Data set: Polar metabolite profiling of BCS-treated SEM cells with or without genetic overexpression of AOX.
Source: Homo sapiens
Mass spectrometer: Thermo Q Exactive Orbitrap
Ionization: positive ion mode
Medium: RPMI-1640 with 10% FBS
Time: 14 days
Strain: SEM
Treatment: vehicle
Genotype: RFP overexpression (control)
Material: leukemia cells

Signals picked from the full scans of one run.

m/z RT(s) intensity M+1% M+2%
195.138 486 4.1e4 - -
344.226 486 3.7e4 - -
148.097 487 2.7e5 - -
244.128 487 1.5e5 - -
147.022 487 6.3e4 - -
167.052 487 4.4e4 - -
385.127 489 5.6e5 16 -
149.026 489 5.4e5 - -
185.055 489 2.9e5 - -
247.092 489 2.7e5 - -
151.029 489 2.1e5 - -
154.044 489 1.9e5 - -
161.165 489 1.8e5 - -
178.122 489 1.6e5 - -
167.045 489 1.3e5 - -
359.037 489 1.1e5 - -
105.074 489 8.5e4 - -
137.034 489 8.2e4 - -
284.196 489 8.1e4 - -
171.063 489 6.2e4 - -
299.111 489 5.6e4 - -
309.040 489 5.0e4 - -
403.096 489 3.6e4 - -
117.113 490 8.1e4 - -
213.015 490 6.4e4 - -
89.071 490 4.6e4 - -
247.128 492 4.3e5 - -
331.043 492 1.3e5 - -
685.195 492 4.3e4 - -
194.117 493 2.3e5 - -
214.071 493 1.7e5 - -
303.048 493 1.7e5 - -
140.070 493 8.7e4 - -
432.100 493 7.0e4 - -
203.102 495 2.7e5 - -
192.040 495 2.3e5 - -
180.086 495 2.2e5 - -
270.148 495 2.2e5 - -
366.114 495 2.0e5 - -
298.093 495 1.8e5 - -
413.061 495 1.7e5 - -
186.076 495 1.5e5 - -
305.110 495 9.1e4 - -
150.076 495 8.8e4 - -
158.081 495 8.1e4 - -
285.013 496 5.0e5 - -
173.021 496 5.0e5 - -
215.055 496 3.6e5 - -
98.984 496 3.3e5 - -
253.103 496 3.1e5 - -
292.115 496 2.9e5 - -
810.126 496 2.8e5 33 -
227.102 496 2.4e5 - -
194.084 496 2.3e5 - -
291.021 496 2.2e5 - -
344.089 496 1.6e5 - -
245.112 496 1.6e5 - -
167.033 496 1.5e5 - -
262.999 496 1.4e5 - -
569.060 496 1.2e5 - -
514.053 496 1.2e5 - -
185.044 496 1.2e5 - -
350.119 496 1.1e5 - -
326.087 496 1.1e5 - -
645.013 496 1.0e5 - -
358.053 496 9.8e4 - -
558.016 496 8.3e4 - -
336.072 496 7.9e4 - -
403.136 496 7.2e4 - -
308.068 496 7.1e4 - -
248.076 496 5.1e4 - -
132.065 498 5.5e5 - -
183.086 498 4.3e5 - -
258.044 498 3.9e5 - -
155.045 498 3.3e5 - -
195.061 498 3.0e5 - -
305.000 498 2.9e5 - -
178.034 498 1.7e5 - -
255.118 498 1.3e5 - -
322.007 498 1.3e5 - -
79.228 498 1.3e5 - -
366.974 498 1.3e5 - -
658.062 498 1.2e5 - -
346.988 498 1.2e5 - -
153.091 498 1.2e5 - -
240.142 498 1.1e5 - -
289.031 498 8.2e4 - -
156.984 498 8.0e4 - -
103.039 498 8.0e4 - -
160.060 498 7.8e4 - -
235.080 498 5.6e4 - -
237.107 499 4.0e5 - -
340.985 499 3.4e5 - -
84.044 499 3.3e5 - -
360.966 499 3.1e5 - -
293.037 499 2.6e5 - -
168.076 499 2.6e5 - -
250.050 499 1.9e5 - -
89.107 499 1.6e5 - -
552.058 499 1.5e5 - -
